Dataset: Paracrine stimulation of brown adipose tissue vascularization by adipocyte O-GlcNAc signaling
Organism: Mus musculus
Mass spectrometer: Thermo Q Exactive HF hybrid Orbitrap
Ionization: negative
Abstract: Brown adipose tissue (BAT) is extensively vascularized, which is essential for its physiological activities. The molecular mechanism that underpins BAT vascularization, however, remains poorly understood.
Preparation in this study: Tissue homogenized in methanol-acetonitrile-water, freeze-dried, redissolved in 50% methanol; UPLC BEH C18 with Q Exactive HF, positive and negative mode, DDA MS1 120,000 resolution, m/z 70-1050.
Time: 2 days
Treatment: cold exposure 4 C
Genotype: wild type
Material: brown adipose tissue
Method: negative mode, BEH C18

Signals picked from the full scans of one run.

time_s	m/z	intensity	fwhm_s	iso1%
590	382.242	8.8e4	3	-
590	102.957	8.7e4	5	-
590	464.338	4.5e4	5	24
590	407.187	4.5e4	8	25
590	393.172	3.8e4	8	-
590	233.047	3.8e4	12	-
590	379.156	3.1e4	7	-
590	435.252	3.0e4	2	-
590	104.954	2.7e4	5	-
590	114.056	1.8e4	8	-
590	99.926	1.6e4	7	-
590	361.163	1.5e4	3	-
590	219.984	2.8e5	4	7
590	406.263	2.3e5	2	17
590	585.304	2.0e5	3	26
590	265.148	1.9e5	4	13
590	389.192	1.6e5	3	18
590	353.216	1.5e5	8	19
590	352.286	1.3e5	2	-
590	369.265	1.0e5	2	-
590	381.247	9.0e4	8	-
590	353.143	8.3e4	3	-
590	523.303	7.0e4	2	-
590	457.179	6.8e4	3	-
590	382.251	6.5e4	2	-
590	623.321	5.6e4	2	-
590	367.244	5.4e4	4	-
590	898.581	5.2e4	5	49
590	584.320	3.5e4	2	-
590	744.294	3.2e4	3	-
590	97.012	3.0e4	3	-
590	619.320	3.0e4	3	-
590	179.056	2.9e4	11	-
590	588.253	2.8e4	4	-
590	309.174	2.7e4	2	-
590	337.275	2.5e4	3	-
590	767.546	2.5e4	6	-
590	421.187	2.4e4	9	-
590	367.198	2.4e4	3	-
590	403.264	2.3e4	4	-
590	525.166	2.3e4	2	-
590	233.007	2.2e4	2	-
590	384.935	2.2e4	4	-
590	435.185	2.0e4	2	-
590	365.140	1.9e4	3	-
590	450.315	1.9e4	7	-
590	966.569	1.7e4	5	-
590	381.259	1.6e4	2	-
590	81.297	1.6e4	3	-
590	152.986	1.6e4	4	-
590	128.960	1.4e4	4	-
590	135.031	1.3e4	7	-
591	391.288	3.4e5	4	-
591	299.223	2.4e5	4	18
591	658.334	1.2e5	2	-
591	388.172	1.2e5	2	-
591	507.441	1.0e5	3	39
591	253.492	6.4e4	3	-
591	746.514	6.2e4	6	48
591	313.238	5.5e4	3	-
591	529.423	5.2e4	3	-
591	505.254	4.6e4	3	-
591	223.028	3.4e4	4	-
591	771.522	3.1e4	8	46
591	277.123	2.9e4	4	-
591	585.492	2.8e4	3	-
591	677.311	2.5e4	4	-
591	369.241	2.3e4	4	-
591	405.268	1.8e4	4	-
591	802.562	1.7e4	4	-
591	855.598	1.7e4	6	-
591	183.103	1.7e4	8	-
591	180.034	1.5e4	3	-
591	228.160	1.5e4	6	-
591	234.039	1.4e4	8	-
591	270.207	1.3e4	5	-
592	535.303	3.3e5	2	29
592	634.335	2.1e5	3	31
592	531.270	1.3e5	4	-
592	252.944	7.7e4	3	-
592	497.288	6.6e4	2	-
592	239.060	6.3e4	3	-
592	702.323	5.8e4	2	-
592	548.298	3.3e4	2	-
592	160.098	3.2e4	4	-
592	146.082	2.7e4	4	-
592	440.151	2.5e4	3	-
592	169.087	1.3e4	8	-
592	422.267	1.9e5	2	-
592	447.275	1.1e5	3	-
592	570.281	7.4e4	3	-
592	115.823	6.8e4	4	-
592	279.269	4.2e4	2	-
592	105.019	1.5e4	8	-
593	608.318	3.1e5	6	27
593	392.317	1.1e5	2	-
593	397.226	5.8e4	4	-
593	117.019	3.5e4	19	-
593	480.309	2.7e5	3	28
593	135.085	1.8e5	2	-
593	241.217	7.3e4	4	-
593	1035.665	7.0e4	2	-
593	373.239	6.6e4	4	-
593	890.555	6.3e4	2	62
593	640.348	5.7e4	3	-
593	470.348	4.3e4	2	-
593	103.490	3.6e4	2	-
593	144.965	3.6e4	51	-
593	135.336	3.5e4	2	-
593	673.526	3.2e4	4	-
593	249.186	3.2e4	2	-
593	215.010	2.8e4	10	-
593	568.326	2.7e4	4	-
593	580.325	2.7e4	5	-
593	177.040	1.9e4	7	-
593	133.051	1.6e4	12	-
593	115.004	1.5e4	4	-
594	822.567	3.1e5	3	58
594	677.458	2.8e5	3	56
594	327.630	1.5e5	3	-
594	82.061	1.3e5	4	-
594	208.248	8.7e4	4	-
594	191.181	8.1e4	3	-
594	530.301	7.9e4	4	38
594	423.275	7.4e4	3	-
594	82.311	5.0e4	2	-
594	229.196	4.0e4	3	-
594	557.321	3.8e4	6	-
594	227.129	2.9e4	7	-
594	159.066	2.8e4	5	-
594	299.149	2.3e4	7	-
594	212.979	2.1e4	9	-
594	141.019	1.8e4	8	-
595	559.379	3.4e5	2	37
595	113.071	1.3e5	2	-
595	325.603	1.3e5	2	-
595	659.508	1.2e5	3	39
595	328.874	1.1e5	2	-
595	256.236	4.4e4	11	-
595	788.526	2.1e4	7	-
595	117.056	1.8e4	14	-
595	463.207	1.6e5	3	34
595	681.512	1.1e5	2	-
595	610.338	7.2e4	2	-
595	412.210	7.2e4	4	-
595	215.092	6.8e4	111	-
595	278.184	3.2e4	7	-
595	114.056	1.8e4	2	-
596	489.277	9.1e4	3	-
596	179.035	6.0e4	15	-
596	87.009	5.4e4	5	-
596	204.124	5.3e4	10	-
596	631.475	7.7e4	2	-
596	657.511	6.6e4	4	-
596	168.989	5.8e4	223	-
596	129.976	5.2e4	3	-
596	102.957	4.3e4	2	-
596	898.581	4.2e4	4	-
597	629.456	3.3e5	2	-
597	304.244	1.7e5	3	-
597	635.509	1.7e5	2	37
597	327.254	9.1e4	3	-
597	649.524	5.5e4	2	-
598	301.779	2.4e5	2	-
598	303.589	2.1e5	2	-
598	349.238	1.3e5	2	-
598	76.061	1.3e5	3	-
598	259.243	8.2e4	3	-
598	304.689	5.9e4	2	-
598	355.246	4.8e4	2	-
598	440.338	3.7e4	2	-
598	565.334	2.6e4	2	-
598	158.082	2.5e4	13	-
598	241.217	1.3e5	2	-
598	702.323	9.7e4	2	-
598	338.197	7.9e4	2	-
598	141.589	7.9e4	2	-
599	506.325	1.9e5	3	-
599	161.046	1.2e5	337	-
599	323.259	1.1e5	2	-
599	367.285	9.6e4	6	-
599	309.173	9.6e4	5	-
599	266.151	9.4e4	6	-
599	125.001	6.2e4	5	-
599	221.155	5.1e4	27	-
599	489.298	2.6e5	3	30
599	365.237	2.3e5	2	-
599	293.180	2.0e5	3	-
599	315.209	1.9e5	4	-
599	391.243	1.9e5	4	-
599	715.534	1.8e5	3	-
599	802.562	1.7e5	8	-
599	421.226	1.7e5	5	-
599	119.826	1.5e5	2	-
599	999.644	1.3e5	2	-
599	682.258	9.4e4	2	-
599	180.034	8.6e4	5	-
599	581.455	8.3e4	3	-
599	379.270	8.1e4	5	-
599	367.231	7.4e4	5	-
599	208.247	5.9e4	5	-
599	88.040	5.8e4	10	-
599	899.585	5.1e4	35	-
599	78.959	5.0e4	3	-
599	231.931	4.6e4	5	-
599	94.990	4.4e4	5	-
600	614.270	3.4e5	3	-
600	70.061	3.2e5	3	-
600	302.985	2.1e5	2	-
600	280.221	2.0e5	2	-
600	742.541	1.7e5	3	-
600	279.569	1.7e5	2	-
600	379.158	1.6e5	5	-
600	611.509	1.3e5	3	-
600	395.262	1.2e5	6	-
600	183.010	1.1e5	3	-
600	322.114	1.1e5	2	-
600	96.970	1.0e5	3	-
600	70.311	1.0e5	3	-
600	321.210	9.8e4	3	-
600	317.207	9.4e4	3	-
600	294.179	9.3e4	16	-
600	81.297	8.8e4	3	-
600	854.594	7.1e4	5	-
600	77.794	6.8e4	3	-
600	122.033	6.8e4	8	-
600	171.066	6.7e4	5	-
600	187.098	6.1e4	9	-
600	84.801	6.0e4	3	-
600	152.986	5.4e4	4	-
600	537.319	2.8e5	2	-
600	353.215	2.7e5	3	-
600	277.953	1.8e5	2	-
600	280.519	1.8e5	3	-
600	380.317	1.3e5	2	-
600	206.970	1.2e5	4	-
600	492.308	1.2e5	3	-
600	337.274	8.9e4	3	-
600	279.945	7.9e4	3	-
600	269.131	6.7e4	6	-
600	247.979	6.4e4	29	-
600	134.047	6.0e4	5	-
601	149.832	3.0e5	2	-
601	344.280	2.2e5	2	-
601	291.233	1.5e5	3	-
601	803.285	7.5e4	2	-
601	143.035	3.2e4	37	-
602	459.293	2.1e5	4	-
602	466.354	1.2e5	3	-
602	130.944	7.9e4	21	-
602	483.195	7.5e4	3	-
602	402.301	6.5e4	2	-
602	100.934	2.8e5	27	-
602	415.208	2.3e5	5	-
602	477.343	1.1e5	2	-
602	327.290	6.9e4	2	-
602	447.307	6.7e4	2	-
602	803.566	6.1e4	9	-
602	393.171	4.6e4	15	-
602	467.314	3.9e4	2	-
602	233.047	3.4e4	15	-
602	371.220	2.9e4	4	-
602	118.051	2.3e4	15	-
603	393.262	1.1e5	2	-
603	368.317	5.8e4	2	-
603	421.272	5.7e4	3	-
603	497.395	2.8e4	2	-
603	395.220	2.2e4	4	-
603	199.134	1.9e4	15	-
603	151.040	1.7e4	14	-
603	416.284	9.4e4	2	-
603	592.323	4.2e4	3	-
603	329.651	3.8e4	2	-
603	185.082	2.9e4	169	-
603	559.343	2.7e4	4	-
603	608.357	2.7e4	3	-
603	449.291	2.3e4	2	-
603	631.472	2.3e4	2	-
603	75.677	1.7e4	4	-
603	148.044	1.4e4	6	-
603	299.223	1.3e4	6	-
603	820.564	1.3e4	7	-
603	855.599	1.3e4	3	-
604	82.314	2.4e5	2	-
604	465.223	1.5e5	2	31
604	365.225	1.5e5	2	-
604	328.844	8.1e4	2	-
604	414.226	7.3e4	3	-
604	82.314	6.6e4	2	-
604	82.564	5.7e4	2	-
604	661.524	5.0e4	2	49
604	583.342	4.7e4	3	-
604	367.222	4.3e4	2	-
604	533.210	4.2e4	3	-
604	277.123	3.7e4	4	-
604	625.337	3.6e4	3	-
604	313.238	3.5e4	4	-
604	537.336	3.1e4	2	-
604	323.259	3.0e4	4	-
604	573.314	1.9e4	2	-
604	291.196	1.7e4	4	-
604	788.524	1.7e4	4	-
604	157.051	1.7e4	8	-
604	448.996	1.4e4	4	-
604	163.040	1.3e4	8	-
605	572.258	1.7e5	4	23
605	592.362	1.5e5	3	34
605	109.073	1.2e5	3	-
605	640.247	7.4e4	3	-
605	494.242	4.5e4	3	-
605	521.260	4.4e4	3	-
605	109.074	3.1e4	3	-
605	157.087	2.9e4	15	-
605	447.296	2.9e4	4	-
605	660.350	2.0e4	3	-
605	403.208	1.9e4	4	-
605	437.268	1.6e4	5	-
605	117.056	1.3e4	12	-
605	554.347	2.3e5	3	27
605	449.312	1.4e5	5	23
605	335.220	7.7e4	4	17
605	622.335	3.6e4	3	-
605	468.309	1.8e4	3	-
606	375.275	2.6e5	3	24
606	129.976	9.5e4	6	-
606	504.309	9.5e4	3	26
606	102.957	8.9e4	7	-
606	537.319	4.1e4	3	-
606	146.966	3.6e4	4	-
606	133.106	2.4e4	14	-
606	439.283	2.2e4	6	-
606	550.314	2.0e4	3	-
606	127.040	1.3e4	14	-
607	370.296	3.1e5	3	22
607	466.293	1.9e5	3	22
607	115.921	9.9e4	15	-
607	220.965	5.0e4	3	-
607	288.953	4.6e4	6	-
607	157.012	4.2e4	4	-
607	403.264	4.0e4	5	-
607	104.954	3.2e4	6	-
607	238.932	2.8e4	6	-
607	356.940	2.7e4	5	-
607	306.919	1.8e4	6	-
607	247.022	1.4e4	4	-
607	360.267	1.5e5	3	23
607	317.249	6.3e4	5	28
607	419.301	3.8e4	4	-
607	99.006	1.7e4	13	-
608	526.350	1.5e5	3	25
608	341.306	5.0e4	2	-
608	390.226	4.5e4	3	-
608	137.024	4.2e4	173	-
608	236.105	3.7e4	22	-
608	394.332	3.2e4	2	-
608	407.317	3.1e4	2	-
608	550.350	3.0e4	4	-
608	594.338	2.6e4	2	-
608	607.470	1.7e4	3	-
608	133.051	1.4e4	7	-
608	304.887	1.4e5	2	-
608	263.165	8.8e4	27	-
608	87.009	6.6e4	8	-
608	165.041	2.9e4	2	-
608	357.262	2.9e4	2	-
608	303.780	2.7e4	2	-
608	306.727	2.3e4	2	-
608	183.010	2.3e4	2	-
608	833.612	1.9e4	7	-
608	313.078	1.8e4	2	-
608	213.113	1.6e4	13	-
608	213.150	1.6e4	13	-
608	217.108	1.3e4	6	-
609	265.148	3.3e5	6	13
609	441.223	3.2e5	3	23
609	165.979	2.8e5	7	9
609	530.285	1.6e5	4	29
609	277.181	1.6e5	29	-
609	611.506	1.6e5	2	42
609	76.314	1.4e5	2	-
609	179.035	1.4e5	4	-
609	341.225	1.4e5	2	-
609	509.210	1.3e5	3	27
609	351.254	1.3e5	2	-
609	633.487	1.3e5	2	-
609	637.524	1.2e5	3	43
609	305.612	1.1e5	2	-
609	76.564	9.6e4	2	-
609	438.299	6.4e4	2	-
609	353.215	6.1e4	6	-
609	115.577	5.8e4	2	-
609	598.273	5.8e4	4	45
609	577.198	5.4e4	3	-
609	117.019	5.1e4	4	-
609	180.034	4.4e4	6	-
609	129.056	4.2e4	15	-
609	146.082	3.4e4	9	-
609	405.174	3.4e4	2	-
609	666.262	3.1e4	3	-
609	473.310	3.0e4	6	-
